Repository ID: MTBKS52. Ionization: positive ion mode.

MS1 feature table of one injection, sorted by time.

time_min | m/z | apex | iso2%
16.55 | 273.173 | 3.4e1 | -
16.55 | 650.653 | 3.3e1 | -
16.55 | 634.633 | 2.9e1 | -
16.55 | 145.958 | 1.0e1 | -
16.55 | 243.125 | 5.1e0 | -
16.56 | 406.326 | 2.4e1 | -
16.56 | 644.602 | 2.0e1 | -
16.56 | 112.087 | 1.5e1 | -
16.56 | 223.988 | 1.2e1 | -
16.56 | 147.941 | 1.2e1 | -
16.57 | 590.551 | 3.7e1 | -
16.57 | 182.190 | 2.6e1 | -
16.57 | 630.597 | 2.3e1 | -
16.57 | 522.500 | 2.2e1 | -
16.57 | 603.558 | 2.2e1 | -
16.57 | 259.162 | 8.6e0 | -
16.57 | 580.580 | 3.8e1 | -
16.57 | 536.522 | 2.8e1 | -
16.57 | 524.506 | 2.7e1 | -
16.57 | 609.592 | 2.4e1 | -
16.57 | 527.452 | 1.7e1 | -
16.57 | 525.531 | 1.6e1 | -
16.57 | 226.956 | 1.6e1 | -
16.57 | 539.513 | 1.4e1 | -
16.57 | 491.437 | 9.1e0 | -
16.58 | 611.628 | 2.0e1 | -
16.58 | 732.730 | 1.2e1 | -
16.58 | 518.459 | 8.7e0 | -
16.59 | 664.662 | 2.8e1 | -
16.59 | 616.584 | 2.2e1 | -
16.59 | 141.961 | 1.7e1 | -
16.59 | 561.519 | 1.3e1 | -
16.59 | 556.464 | 1.2e1 | -
16.60 | 676.651 | 2.3e1 | -
16.60 | 586.529 | 1.7e1 | -
16.60 | 521.483 | 1.5e1 | -
16.60 | 535.476 | 1.4e1 | -
16.60 | 506.466 | 9.2e0 | -
16.61 | 634.621 | 3.5e1 | -
16.61 | 170.093 | 1.4e1 | -
16.61 | 136.022 | 1.4e1 | -
16.62 | 632.610 | 2.8e1 | -
16.62 | 562.542 | 2.2e1 | -
16.62 | 103.958 | 2.2e1 | -
16.62 | 510.487 | 1.4e1 | -
16.62 | 229.144 | 1.3e1 | -
16.62 | 611.530 | 1.1e1 | -
16.62 | 145.979 | 9.1e0 | -
16.62 | 466.421 | 9.1e0 | -
16.62 | 653.668 | 8.7e0 | -
16.62 | 553.542 | 1.7e1 | -
16.63 | 590.574 | 2.7e1 | -
16.63 | 587.527 | 2.3e1 | -
16.63 | 631.603 | 1.9e1 | -
16.63 | 124.086 | 1.7e1 | -
16.63 | 482.407 | 1.2e1 | -
16.64 | 618.601 | 4.4e1 | -
16.64 | 595.595 | 2.2e1 | -
16.64 | 617.573 | 1.8e1 | -
16.64 | 678.680 | 1.8e1 | -
16.64 | 732.740 | 8.1e0 | -
16.65 | 559.492 | 1.8e1 | -
16.65 | 686.669 | 1.2e1 | -
16.65 | 927.230 | 8.5e0 | -
16.66 | 167.035 | 4.3e1 | -
16.66 | 436.346 | 4.0e1 | -
16.66 | 606.594 | 3.8e1 | -
16.66 | 261.150 | 2.4e1 | -
16.66 | 659.619 | 1.5e1 | -
16.67 | 660.639 | 2.3e1 | -
16.67 | 422.334 | 2.1e1 | -
16.67 | 129.992 | 1.6e1 | -
16.67 | 102.094 | 1.6e1 | -
16.67 | 547.500 | 1.4e1 | -
16.68 | 552.542 | 3.6e1 | -
16.68 | 443.335 | 1.9e1 | -
16.68 | 265.964 | 1.7e1 | -
16.68 | 592.582 | 3.7e1 | 103
16.68 | 623.631 | 1.9e1 | -
16.68 | 586.532 | 1.5e1 | -
16.68 | 141.963 | 1.2e1 | -
16.68 | 149.929 | 1.2e1 | -
16.68 | 173.077 | 8.1e0 | -
16.69 | 574.514 | 1.7e1 | -
16.69 | 692.681 | 1.7e1 | -
16.69 | 656.586 | 1.2e1 | -
16.70 | 146.981 | 3.9e1 | -
16.70 | 566.561 | 3.5e1 | -
16.70 | 603.544 | 2.2e1 | -
16.70 | 407.312 | 6.6e0 | -
16.71 | 578.565 | 3.2e1 | -
16.71 | 588.534 | 2.5e1 | -
16.71 | 100.510 | 1.6e1 | -
16.71 | 663.644 | 1.5e1 | -
16.71 | 703.678 | 1.2e1 | -
16.71 | 716.698 | 1.2e1 | -
16.71 | 124.091 | 9.1e0 | -
16.72 | 591.556 | 2.6e1 | -
16.72 | 540.546 | 1.8e1 | -
16.73 | 562.527 | 3.2e1 | -
16.73 | 783.191 | 2.5e1 | -
16.73 | 484.455 | 1.2e1 | -
16.73 | 530.458 | 7.1e0 | -
16.73 | 182.188 | 3.1e1 | -
16.73 | 618.580 | 3.1e1 | -
16.73 | 570.479 | 1.5e1 | -
16.73 | 149.936 | 1.2e1 | -
16.73 | 556.578 | 1.2e1 | -
16.73 | 569.582 | 1.2e1 | -
16.73 | 250.180 | 1.1e1 | -
16.74 | 273.169 | 4.1e1 | -
16.74 | 579.560 | 2.5e1 | -
16.74 | 537.510 | 1.7e1 | -
16.74 | 512.535 | 1.5e1 | -
16.74 | 129.991 | 1.5e1 | -
16.74 | 480.444 | 9.1e0 | -
16.74 | 105.956 | 9.0e0 | -
16.75 | 852.257 | 3.8e1 | -
16.75 | 566.550 | 3.2e1 | -
16.75 | 487.365 | 2.3e1 | -
16.75 | 610.633 | 2.2e1 | -
16.75 | 217.105 | 2.1e1 | -
16.75 | 587.518 | 1.5e1 | -
16.75 | 626.563 | 1.5e1 | -
16.75 | 684.631 | 1.4e1 | -
16.75 | 243.891 | 7.8e0 | -
16.76 | 604.583 | 3.6e1 | -
16.76 | 676.674 | 2.0e1 | -
16.76 | 865.273 | 1.7e1 | -
16.76 | 572.507 | 1.5e1 | -
16.77 | 215.130 | 3.0e1 | -
16.77 | 630.592 | 2.3e1 | -
16.77 | 642.581 | 2.0e1 | -
16.77 | 675.639 | 1.4e1 | -
16.77 | 541.449 | 1.1e1 | -
16.78 | 620.610 | 4.3e1 | -
16.78 | 538.535 | 3.6e1 | -
16.78 | 535.497 | 2.0e1 | -
16.78 | 585.515 | 1.3e1 | -
16.78 | 304.974 | 9.1e0 | -
16.78 | 738.662 | 5.1e0 | -
16.79 | 549.510 | 1.7e1 | -
16.79 | 171.149 | 1.0e1 | -
16.79 | 927.224 | 5.1e0 | -
16.79 | 606.583 | 4.1e1 | -
16.79 | 594.588 | 3.6e1 | -
16.79 | 622.621 | 3.1e1 | -
16.79 | 521.485 | 1.5e1 | -
16.79 | 520.138 | 1.2e1 | -
16.79 | 100.506 | 5.2e0 | -
16.80 | 112.018 | 1.4e1 | -
16.80 | 517.448 | 1.1e1 | -
16.80 | 142.099 | 7.7e0 | -
16.81 | 636.631 | 3.5e1 | -
16.81 | 548.525 | 2.6e1 | -
16.81 | 644.609 | 2.5e1 | -
16.82 | 674.655 | 1.9e1 | -
16.82 | 573.507 | 1.6e1 | -
16.82 | 301.153 | 1.3e1 | -
16.82 | 519.468 | 1.2e1 | -
16.82 | 545.484 | 1.1e1 | -
16.83 | 608.606 | 3.5e1 | -
16.83 | 568.569 | 3.3e1 | -
16.83 | 359.232 | 1.9e1 | -
16.84 | 182.196 | 3.1e1 | -
16.84 | 606.591 | 4.2e1 | -
16.84 | 590.569 | 2.9e1 | -
16.84 | 576.552 | 2.7e1 | -
16.84 | 624.641 | 2.2e1 | -
16.84 | 355.284 | 2.1e1 | -
16.84 | 215.126 | 2.0e1 | -
16.85 | 149.027 | 2.2e1 | -
16.85 | 551.527 | 2.0e1 | -
16.85 | 684.627 | 1.1e1 | -
16.85 | 143.958 | 7.6e0 | -
16.86 | 567.551 | 2.6e1 | -
16.86 | 524.518 | 2.4e1 | -
16.86 | 512.522 | 1.5e1 | -
16.86 | 139.989 | 1.1e1 | -
16.87 | 616.580 | 2.5e1 | -
16.87 | 701.646 | 1.3e1 | -
16.88 | 604.578 | 3.6e1 | -
16.88 | 103.957 | 2.9e1 | -
16.88 | 536.521 | 2.3e1 | -
16.88 | 111.022 | 1.7e1 | -
16.88 | 259.154 | 1.6e1 | -
16.88 | 498.496 | 1.4e1 | -
16.88 | 673.650 | 1.2e1 | -
16.89 | 618.582 | 4.1e1 | -
16.89 | 623.631 | 2.0e1 | -
16.90 | 704.688 | 2.5e1 | -
16.90 | 575.534 | 2.1e1 | -
16.90 | 670.622 | 1.8e1 | -
16.90 | 689.668 | 1.6e1 | -
16.90 | 554.564 | 2.9e1 | -
16.90 | 602.560 | 2.9e1 | -
16.90 | 652.650 | 2.5e1 | -
16.90 | 629.576 | 2.2e1 | -
16.90 | 747.744 | 6.1e0 | -
16.91 | 550.525 | 2.7e1 | -
